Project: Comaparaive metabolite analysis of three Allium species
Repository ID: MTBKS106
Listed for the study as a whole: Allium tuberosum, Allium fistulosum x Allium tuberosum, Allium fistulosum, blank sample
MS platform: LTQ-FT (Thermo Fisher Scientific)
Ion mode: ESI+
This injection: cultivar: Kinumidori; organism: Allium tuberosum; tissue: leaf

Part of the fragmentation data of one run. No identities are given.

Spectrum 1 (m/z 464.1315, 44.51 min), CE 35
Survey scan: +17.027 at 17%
132.064;12
135.087;12
193.003;53
195.080;92
209.070;100
209.908;14
255.100;11
269.126;20
309.170;29
384.747;19
388.938;18
427.413;15
445.475;64
446.321;49
449.010;17
450.929;11
454.678;15
455.528;12

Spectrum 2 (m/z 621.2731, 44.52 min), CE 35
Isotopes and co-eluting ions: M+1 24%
487.271;2
533.326;4
561.304;100
562.292;19
589.248;11
593.289;28
594.387;6

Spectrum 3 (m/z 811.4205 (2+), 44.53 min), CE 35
666.067;21
680.123;82
681.089;13
722.637;19
728.047;7
736.372;100
737.102;91
788.044;25
788.980;9
793.260;12
794.204;7
802.098;8
1065.510;10
1066.476;8
1164.542;26
1165.597;16
1221.583;9
1222.617;6

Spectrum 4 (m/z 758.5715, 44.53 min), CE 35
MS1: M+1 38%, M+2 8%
281.206;20
459.271;23
462.308;25
470.134;18
496.286;70
502.193;100
518.014;22
537.094;16
574.675;25
575.710;31
633.075;16
640.122;18
666.443;20
697.169;30
712.262;16
713.443;16
726.088;27
727.744;27

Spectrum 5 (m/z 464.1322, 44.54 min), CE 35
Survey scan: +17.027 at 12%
190.810;11
193.080;24
194.249;42
195.026;67
209.119;100
210.204;13
211.111;11
213.232;11
269.173;29
374.431;18
407.401;13
422.216;16
436.532;13
442.451;12
445.117;57
446.456;56
449.222;18
454.781;24

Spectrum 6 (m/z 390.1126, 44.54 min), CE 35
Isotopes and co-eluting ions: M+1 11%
137.127;18
153.190;19
164.121;29
165.152;26
179.925;18
247.815;16
251.216;17
267.175;21
307.950;100
319.023;23
346.943;20
348.066;35
349.379;18
371.827;32
372.451;42
374.682;27
381.152;18
382.272;30

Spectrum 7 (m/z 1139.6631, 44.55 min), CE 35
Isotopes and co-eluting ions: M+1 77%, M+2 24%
1010.609;4
1053.654;4
1081.622;100
1082.692;8
1111.714;3
1121.607;41
1122.645;4

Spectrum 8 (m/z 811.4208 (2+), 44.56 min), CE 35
666.046;10
679.865;29
680.609;24
722.416;7
723.056;7
727.729;4
736.579;100
737.516;22
788.122;20
789.143;4
793.599;8
801.796;6
994.484;4
1065.497;7
1164.499;14
1165.573;10
1221.509;6
1222.525;4

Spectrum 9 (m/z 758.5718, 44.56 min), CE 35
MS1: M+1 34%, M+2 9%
281.207;44
299.274;24
344.751;46
441.942;63
443.155;24
458.462;17
478.110;24
496.229;100
497.556;28
502.439;76
520.208;38
579.345;19
586.575;59
708.218;45
714.867;22
722.470;35
742.245;40
745.341;29

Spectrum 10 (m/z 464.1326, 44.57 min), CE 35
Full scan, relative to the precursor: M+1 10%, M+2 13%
193.082;21
193.989;21
195.110;100
196.092;10
208.025;39
209.074;67
210.169;12
211.134;16
298.239;12
309.272;13
310.204;8
325.274;18
428.108;12
433.344;9
440.662;9
445.382;58
446.352;25
447.201;8

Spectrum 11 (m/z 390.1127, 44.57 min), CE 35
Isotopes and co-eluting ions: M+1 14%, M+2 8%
121.035;12
137.022;54
164.073;43
165.109;44
251.174;24
255.267;18
267.135;22
308.070;100
318.977;21
335.135;23
339.829;10
348.322;28
367.242;11
371.155;23
372.362;83
375.378;22
376.103;29
381.024;32

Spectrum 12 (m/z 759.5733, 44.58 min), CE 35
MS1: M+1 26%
228.162;15
326.248;26
478.488;20
496.513;100
501.318;23
502.381;89
503.474;53
506.946;21
535.933;18
559.005;18
617.302;25
646.593;29
701.132;17
713.642;22
714.878;15
717.997;14
741.183;22
747.156;34
